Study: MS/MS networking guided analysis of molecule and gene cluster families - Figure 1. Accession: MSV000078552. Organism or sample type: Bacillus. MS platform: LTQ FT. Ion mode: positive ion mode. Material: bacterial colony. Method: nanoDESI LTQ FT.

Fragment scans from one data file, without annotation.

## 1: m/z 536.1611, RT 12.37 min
221.150 3
281.145 55
298.875 7
475.492 3
477.376 2
489.296 2
490.420 2
491.325 5
493.321 3
503.042 35
516.753 2
517.524 19
518.922 100

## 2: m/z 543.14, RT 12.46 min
401.162 4
412.278 5
443.285 6
457.256 5
471.384 6
475.281 6
481.581 8
482.803 5
483.409 5
485.434 8
496.345 10
497.337 15
498.411 13
499.367 18
500.498 9
507.371 5
513.475 5
515.400 4
523.700 27
524.461 39
525.367 100
526.331 31

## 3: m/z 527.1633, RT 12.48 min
185.182 4
203.203 3
305.223 6
347.166 87
365.306 100
407.257 5
467.204 65
508.236 8
509.243 28

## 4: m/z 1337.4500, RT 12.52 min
509.240 11
527.303 3
671.304 18
689.269 15
791.288 5
833.381 25
851.319 30
953.336 8
995.397 27
996.311 3
1013.307 48
1014.444 5
1115.379 9
1157.398 36
1158.382 5
1173.339 4
1175.391 70
1176.385 9
1217.360 14
1277.326 100
1278.346 14
1319.371 6

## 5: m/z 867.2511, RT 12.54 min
687.229 17
688.134 17
705.172 47
706.346 50
707.389 20
739.465 13
783.965 27
784.931 20
807.252 44
808.263 78
809.347 47
810.731 16
821.757 18
822.570 16
823.172 34
823.941 15
824.570 13
825.511 14
849.701 57
850.790 100
851.791 56
852.840 19

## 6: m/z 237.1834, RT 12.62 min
95.119 5
105.134 7
107.123 2
119.162 9
123.150 3
131.156 3
161.153 32
163.167 3
173.154 3
177.214 3
179.188 4
180.213 5
191.186 4
219.141 100

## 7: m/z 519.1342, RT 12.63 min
221.180 4
281.134 100
298.166 2
298.969 13
341.188 2
375.379 2
415.063 4
447.394 2
457.380 3
461.458 3
473.228 4
474.144 3
475.231 6
476.286 2
483.515 3
500.388 15
501.333 29
502.936 81

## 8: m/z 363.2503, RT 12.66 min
149.129 100
167.130 4
246.216 33
247.015 98
251.174 3
265.086 28
344.338 2
345.296 4

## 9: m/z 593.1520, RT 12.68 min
267.110 5
355.126 42
370.967 11
447.314 8
477.412 5
505.683 6
507.565 6
511.267 7
520.391 7
523.135 5
530.405 10
533.391 6
546.191 8
547.368 21
548.398 8
549.478 17
550.331 8
551.094 5
565.481 8
574.575 71
575.475 100
576.541 30

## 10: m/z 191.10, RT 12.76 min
99.053 2
101.141 8
107.132 10
109.136 3
112.079 2
115.002 26
117.140 3
119.145 5
121.091 10
129.122 2
133.142 4
135.161 33
144.013 2
145.026 8
147.066 4
150.104 3
155.202 5
162.197 2
173.048 100
174.075 5

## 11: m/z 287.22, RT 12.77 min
111.069 11
125.145 11
147.115 8
161.183 8
163.193 6
173.004 6
175.120 27
185.232 8
187.012 12
189.198 8
205.219 4
213.231 9
223.092 23
225.086 24
227.071 5
229.264 10
240.211 6
245.261 11
251.271 8
268.218 25
269.182 100
270.272 13

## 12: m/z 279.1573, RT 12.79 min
149.055 36
203.196 7
205.117 100
231.829 6

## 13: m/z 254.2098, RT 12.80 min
86.056 4
95.096 10
127.118 11
141.162 6
145.179 4
159.071 8
161.192 5
172.174 23
175.124 7
191.203 6
197.132 46
198.228 20
199.212 6
207.260 12
209.123 12
210.215 6
211.241 17
217.219 33
225.188 9
235.213 100
236.285 77
237.255 91

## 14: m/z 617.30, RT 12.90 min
445.418 6
503.215 6
532.461 7
533.404 8
545.371 6
549.403 6
555.070 6
556.310 7
557.220 7
558.249 6
559.322 7
570.587 9
571.321 15
572.321 15
573.319 19
574.383 14
581.277 8
586.527 6
588.331 5
598.345 57
599.371 100
600.387 30

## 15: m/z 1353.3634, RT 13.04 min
849.325 5
867.399 12
868.421 4
1011.367 11
1012.394 4
1029.415 34
1030.412 13
1031.420 5
1131.411 4
1173.364 20
1174.364 10
1175.407 4
1191.456 54
1192.427 24
1193.417 11
1233.396 11
1234.394 6
1235.369 3
1293.384 100
1294.370 56
1295.351 25
1335.289 6

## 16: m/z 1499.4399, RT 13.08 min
509.243 9
671.287 18
833.366 30
851.429 23
995.334 30
996.491 10
1013.440 39
1014.417 14
1115.361 9
1157.389 31
1158.409 15
1175.410 64
1176.458 23
1277.394 12
1319.442 37
1320.463 17
1337.397 75
1338.444 35
1379.353 18
1380.365 9
1439.417 100
1440.448 50

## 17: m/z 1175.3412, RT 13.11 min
509.256 21
527.268 10
671.271 29
672.304 11
689.308 35
690.303 13
833.328 35
834.345 14
851.382 68
852.402 27
953.392 9
995.365 45
996.348 22
1013.379 77
1014.384 38
1015.362 12
1055.312 12
1056.409 9
1115.348 100
1116.370 63
1117.350 22
1157.376 9

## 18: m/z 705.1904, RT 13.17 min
526.060 25
547.881 31
554.049 35
572.461 31
577.618 26
587.391 39
591.664 35
622.213 25
632.361 25
637.927 47
646.242 28
647.192 56
648.189 56
659.934 43
661.048 46
663.532 27
664.475 37
671.394 28
687.587 58
688.385 77
689.259 91
690.464 100

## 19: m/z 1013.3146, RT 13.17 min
347.315 11
509.288 40
510.313 15
527.300 28
528.303 12
671.285 45
672.309 27
689.291 72
690.350 41
691.343 10
833.328 45
834.378 38
835.404 10
851.368 87
852.371 64
853.384 20
893.354 10
894.350 10
953.320 100
954.319 87
955.320 28
996.493 10

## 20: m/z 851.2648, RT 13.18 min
347.296 15
348.272 11
509.242 22
510.327 31
511.305 8
527.314 31
528.284 45
529.238 11
630.448 16
671.537 16
672.267 42
673.336 18
689.263 29
690.370 100
691.380 13
733.421 12
791.686 22
792.383 72
793.311 32
833.885 19
834.677 15
835.857 10

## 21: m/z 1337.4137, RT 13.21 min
509.333 12
671.364 21
689.362 16
833.388 28
834.414 11
851.347 36
852.414 13
953.410 9
995.437 33
996.463 15
1013.375 57
1014.372 25
1015.342 8
1157.382 36
1158.414 20
1175.425 75
1176.448 35
1177.425 12
1217.416 13
1277.451 100
1278.452 53
1279.459 18

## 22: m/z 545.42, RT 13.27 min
401.450 8
415.326 9
427.280 10
429.210 9
431.444 12
445.662 13
446.943 9
459.684 12
473.468 13
477.021 13
485.265 23
486.271 12
487.545 11
499.498 24
500.480 13
501.426 20
510.562 9
516.346 12
526.013 12
526.773 88
527.577 100
528.599 68

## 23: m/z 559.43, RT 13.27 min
389.350 6
397.027 4
403.441 4
430.233 4
431.302 5
442.715 6
459.523 6
473.238 6
490.157 5
491.753 4
499.298 9
500.505 6
501.525 7
502.474 5
511.465 5
513.326 16
514.208 10
515.562 10
529.545 4
540.307 32
541.389 100
542.466 37

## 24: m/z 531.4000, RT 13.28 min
361.267 4
403.395 4
431.392 5
441.720 5
444.420 6
445.433 11
458.492 5
459.426 9
471.545 9
472.344 6
473.454 7
474.499 5
483.728 6
484.422 5
485.371 23
486.488 9
487.486 11
488.356 6
501.491 5
512.518 68
513.495 100
514.518 46

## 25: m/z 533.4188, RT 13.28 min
255.053 7
387.394 6
449.118 10
450.064 12
460.210 9
461.241 7
464.373 8
468.552 6
473.450 14
474.517 9
475.484 22
485.274 11
486.731 28
487.482 14
488.405 10
489.130 16
490.197 13
496.685 6
499.412 6
514.426 86
515.450 100
516.527 77

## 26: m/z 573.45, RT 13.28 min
389.263 4
417.430 5
444.311 4
445.386 5
459.418 4
471.446 4
473.450 5
487.592 5
501.513 8
503.610 4
512.280 4
513.420 12
514.464 7
515.506 9
525.776 4
526.670 7
527.663 10
528.457 6
529.336 10
554.488 62
555.507 100
556.648 16

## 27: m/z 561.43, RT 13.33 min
334.882 5
389.385 6
419.482 6
434.687 5
445.418 5
447.487 6
461.359 8
472.422 5
475.515 14
487.495 9
488.404 6
489.394 10
501.311 12
502.439 12
503.457 16
514.556 7
515.597 11
516.702 7
517.444 5
542.543 71
543.511 100
544.536 45

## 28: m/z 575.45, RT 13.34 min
384.144 8
413.117 11
446.456 5
455.116 8
459.284 5
485.157 9
486.122 5
487.124 5
503.417 5
514.538 16
515.322 13
516.233 9
530.370 8
531.376 13
532.270 10
539.029 6
545.431 9
546.301 6
556.541 30
557.245 100
558.258 37
559.311 5

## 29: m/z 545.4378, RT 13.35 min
197.017 13
385.141 6
418.298 6
419.244 9
427.242 8
433.064 6
434.050 9
456.188 7
457.292 9
486.141 15
487.147 22
488.282 9
489.481 6
501.068 7
502.238 14
503.207 17
504.222 11
516.266 6
517.240 16
528.252 84
529.282 100
530.299 33

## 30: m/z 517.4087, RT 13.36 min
167.059 26
355.331 9
389.293 11
425.899 12
427.125 30
428.113 10
443.414 9
445.328 13
446.410 8
456.218 11
457.144 14
458.297 10
471.251 22
472.197 15
473.279 24
474.285 20
481.301 9
487.257 11
488.407 12
498.343 72
499.285 100
500.242 65

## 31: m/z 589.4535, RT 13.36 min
427.209 9
460.362 7
470.267 7
473.173 10
474.414 8
475.378 6
499.373 10
526.517 7
528.204 9
529.203 16
530.183 13
531.308 6
543.596 9
544.426 25
545.392 16
546.324 8
553.156 7
558.297 7
559.058 8
570.324 64
571.314 100
572.437 21

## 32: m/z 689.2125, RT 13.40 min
347.168 25
348.183 24
349.296 5
365.182 23
366.293 17
367.280 4
468.263 6
509.267 28
510.235 76
511.228 18
527.263 39
528.271 100
529.252 27
530.163 4
570.313 7
629.334 10
630.291 81
631.304 24
632.286 4
672.165 19
673.268 9
674.265 4

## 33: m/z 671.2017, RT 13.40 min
347.212 34
348.324 4
509.226 100
510.263 21
527.284 6
555.251 2
611.262 3
625.210 3
626.181 2
627.313 3
641.144 2
652.225 6
653.250 8
654.241 5

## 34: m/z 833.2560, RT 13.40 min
347.180 18
509.212 74
510.392 8
653.235 2
671.292 100
672.273 17
689.219 6
712.261 2
773.203 5
788.398 4
813.663 2
814.418 6
815.368 6
816.172 2

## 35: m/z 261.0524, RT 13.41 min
119.154 19
136.158 9
144.945 6
182.966 13
184.223 10
192.245 15
193.047 8
199.083 22
199.966 11
201.160 100
202.104 8
205.163 19
208.146 10
214.122 7
217.244 10
218.893 8
221.181 8
230.861 9
233.049 9
242.115 52
243.203 86
243.999 14

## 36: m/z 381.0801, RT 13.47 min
188.038 10
219.072 7
252.191 11
266.264 9
279.090 9
292.265 18
308.276 15
309.383 19
312.076 8
321.330 15
322.324 10
334.166 12
335.175 11
336.170 30
337.218 22
338.233 15
344.338 9
345.371 8
350.261 8
362.275 76
363.182 100
364.166 45

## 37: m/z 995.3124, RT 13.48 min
347.172 12
509.168 70
510.208 8
671.239 86
672.315 15
833.334 100
834.325 34
849.226 18
850.398 14
851.396 8
904.578 9
934.012 7
947.877 7
949.563 15
950.625 14
958.066 6
964.142 9
975.902 86
976.969 26
977.570 15
978.187 15
979.059 8

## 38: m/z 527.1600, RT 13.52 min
185.161 4
203.176 5
305.252 4
306.323 4
347.133 49
348.197 82
349.265 19
365.172 51
366.199 100
367.225 22
408.064 7
438.156 4
467.249 11
468.234 70
469.255 19
470.247 5
484.239 4
485.310 4
509.588 6
510.250 49
511.290 30
512.173 9

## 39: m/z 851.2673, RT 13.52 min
509.279 29
525.282 31
608.529 15
686.069 25
687.244 57
688.365 31
689.490 17
721.985 18
787.995 19
789.270 40
790.131 28
801.706 16
803.687 19
804.458 20
805.443 21
806.527 21
820.269 18
829.793 100
830.649 65
831.257 35
831.879 73
832.685 59

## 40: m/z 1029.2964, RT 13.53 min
707.243 10
708.282 12
852.132 24
869.441 12
870.372 55
871.450 9
898.362 7
912.298 10
913.147 7
942.065 6
943.344 5
970.256 6
971.350 8
972.345 100
973.339 28
974.312 10
988.245 10
997.010 5
1014.061 34
1014.709 12
1015.312 18
1016.178 9

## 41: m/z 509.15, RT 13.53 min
185.154 3
329.041 3
347.177 100
348.149 10
365.160 4
449.221 5
462.237 2
463.306 2
464.247 5
465.207 3
479.220 3
490.236 12
491.239 17
492.081 12

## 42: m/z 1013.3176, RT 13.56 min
509.318 19
525.235 18
669.310 22
671.358 21
687.226 57
688.248 15
689.245 17
831.242 40
832.339 13
833.395 16
848.622 15
849.297 94
850.308 36
851.340 19
951.396 61
952.366 36
966.254 17
991.150 34
991.905 46
992.548 24
993.479 100
994.671 16

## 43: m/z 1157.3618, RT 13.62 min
347.281 4
509.373 32
510.343 2
671.278 58
672.333 6
833.258 83
834.327 11
995.274 100
996.336 18
1012.325 7
1013.355 7
1076.357 2
1097.444 3
1112.912 2
1137.669 9
1138.566 9
1139.418 3

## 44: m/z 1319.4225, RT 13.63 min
509.322 29
671.335 46
672.306 7
833.319 68
834.306 14
995.345 86
996.334 31
1013.514 3
1131.296 3
1157.339 100
1158.359 41
1173.442 12
1174.328 6
1175.312 5
1238.770 3
1259.515 6
1273.817 4
1274.737 5
1299.373 4
1300.022 7
1300.673 9
1301.478 7

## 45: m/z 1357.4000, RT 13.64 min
851.349 5
868.334 4
869.388 8
1013.348 8
1029.411 4
1030.534 11
1031.365 24
1032.357 7
1133.337 4
1175.433 20
1176.380 6
1192.523 9
1193.422 45
1194.396 13
1195.394 6
1235.380 11
1236.415 5
1295.336 100
1296.392 28
1297.350 10
1337.465 8
1338.492 5

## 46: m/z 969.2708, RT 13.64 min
643.276 10
645.264 26
805.296 18
806.307 11
807.244 25
833.490 10
849.298 18
850.290 10
851.333 54
878.905 12
907.517 14
908.304 11
909.300 100
910.349 23
923.492 21
924.413 24
925.413 14
938.371 10
949.408 41
950.139 46
950.760 30
951.518 55

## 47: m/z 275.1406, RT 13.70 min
137.166 2
145.156 3
149.085 5
171.130 3
177.204 5
179.089 2
191.079 3
192.070 3
193.199 4
201.158 10
203.251 2
205.186 5
215.200 8
216.178 10
219.156 6
228.226 3
231.155 9
247.245 6
256.211 58
257.249 100
258.215 9
261.224 3

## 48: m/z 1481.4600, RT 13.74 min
711.403 25
834.495 26
896.850 23
980.390 21
994.950 34
1080.784 20
1155.401 22
1157.524 100
1158.405 33
1236.538 29
1319.611 59
1320.798 47
1337.167 21
1398.283 26
1415.122 44
1420.192 20
1430.615 25
1434.901 26
1437.366 19
1438.986 20
1461.676 31
1462.915 52

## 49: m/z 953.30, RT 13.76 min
509.469 12
750.261 11
791.427 23
833.424 22
834.637 12
868.850 11
889.368 11
892.772 23
893.545 35
894.576 32
895.458 11
905.807 25
906.631 14
907.418 16
908.256 15
909.456 11
910.542 12
916.562 12
933.633 90
934.549 89
935.382 100
936.675 62

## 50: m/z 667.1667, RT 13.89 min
429.139 32
484.356 11
505.062 8
507.281 9
525.335 11
551.092 12
554.163 9
564.398 8
567.313 12
594.587 10
598.384 9
606.696 9
607.549 10
610.333 10
621.260 17
622.315 20
623.297 24
624.377 18
634.725 8
648.077 86
649.308 100
650.419 36

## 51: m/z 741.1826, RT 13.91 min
299.196 11
341.229 12
347.163 10
355.193 10
418.393 8
429.327 24
443.302 11
464.316 8
503.201 10
537.682 9
595.611 11
601.719 9
641.725 9
653.491 8
667.820 9
669.471 10
695.573 20
697.396 35
705.944 34
722.466 62
723.470 100
724.556 36

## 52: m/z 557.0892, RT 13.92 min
191.017 9
205.054 32
209.119 6
309.162 13
327.379 21
373.142 15
377.326 6
417.982 10
428.951 24
440.063 5
457.917 10
489.754 16
496.189 22
499.516 5
505.584 24
511.323 14
513.742 5
529.125 9
537.999 45
538.845 22
539.508 100
540.710 20

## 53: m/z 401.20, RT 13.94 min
129.118 56
130.094 23
177.075 6
200.258 8
201.175 8
227.161 5
243.247 8
255.113 100
256.110 100
257.050 15
273.110 39
274.212 57
275.215 17
299.266 17
300.333 15
302.374 7
354.248 7
365.318 6
367.379 23
382.463 19
385.129 57
386.057 10

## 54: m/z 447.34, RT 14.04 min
149.125 5
223.041 5
267.258 3
288.833 9
307.054 6
341.032 3
342.140 4
343.083 10
387.193 4
389.336 2
401.202 4
402.245 4
403.264 4
404.305 3
411.412 4
412.494 3
413.477 9
428.387 16
429.299 47
430.177 60
431.110 100
432.205 4

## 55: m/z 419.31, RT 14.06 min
213.098 18
283.229 20
295.192 18
306.100 18
316.208 26
317.313 22
321.098 19
329.657 27
336.838 28
352.028 37
358.088 28
373.113 22
374.111 32
375.116 56
376.139 39
388.289 18
390.264 38
392.398 24
400.103 79
401.158 93
402.153 100
403.305 36

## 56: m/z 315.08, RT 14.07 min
189.238 12
195.989 9
197.102 14
213.222 8
214.123 48
223.152 17
225.081 27
230.132 15
231.753 12
246.023 54
247.065 12
248.242 16
250.183 7
254.246 18
257.272 9
269.067 15
270.212 25
272.139 23
292.028 8
296.130 100
297.136 48
297.989 10

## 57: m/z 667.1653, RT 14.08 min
507.189 9
539.336 8
540.335 9
549.629 6
550.889 7
553.184 9
554.261 7
567.992 6
578.607 8
607.570 11
609.278 8
610.244 7
622.086 14
623.211 8
624.319 27
625.374 15
626.277 8
638.236 15
639.361 8
650.099 100
651.251 66
652.204 22

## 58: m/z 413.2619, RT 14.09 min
246.109 13
287.149 14
293.242 13
301.278 12
314.124 22
321.973 13
323.166 12
328.200 14
335.263 13
340.186 22
352.216 40
353.248 21
367.154 16
368.166 38
369.078 17
370.379 14
376.221 12
381.924 12
385.415 13
394.164 100
395.148 87
396.282 37

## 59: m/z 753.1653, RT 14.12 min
267.320 24
429.175 100
431.256 11
509.204 18
529.931 10
545.027 13
571.299 12
573.157 8
591.041 14
593.309 43
623.323 11
632.055 9
633.198 11
641.792 9
663.459 11
692.141 18
693.200 17
708.424 13
709.267 10
710.124 12
734.069 75
735.288 50

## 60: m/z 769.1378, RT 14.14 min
283.113 19
427.171 16
443.941 11
445.227 100
487.270 13
561.034 14
577.114 13
588.261 11
589.243 16
606.152 29
607.227 21
609.204 35
648.251 21
649.277 20
677.995 17
679.094 17
708.138 49
709.158 36
724.236 19
738.068 12
750.194 84
751.209 56

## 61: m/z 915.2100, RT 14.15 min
429.311 23
573.300 19
591.238 92
592.235 17
593.263 13
675.306 14
734.222 18
735.227 63
736.161 11
753.334 20
755.354 22
795.177 14
854.120 13
855.167 25
867.983 9
869.358 12
870.368 10
871.373 17
895.435 22
896.329 67
897.328 100
898.364 9

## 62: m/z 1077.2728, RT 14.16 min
429.281 12
591.309 42
593.339 10
734.650 13
735.292 32
753.250 100
755.326 18
896.639 17
897.336 44
913.407 8
914.303 16
915.323 16
917.337 46
956.134 9
957.424 12
996.231 8
1016.113 12
1017.344 10
1032.266 9
1058.072 22
1058.736 17
1059.465 67

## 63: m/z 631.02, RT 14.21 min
347.149 15
467.263 22
468.218 44
469.179 13
509.207 14
510.230 56
511.251 12
559.012 10
569.234 13
570.216 89
571.249 35
584.064 13
585.117 11
585.939 21
586.715 18
587.446 14
588.304 13
600.275 11
601.147 11
612.136 100
613.253 87
614.232 47
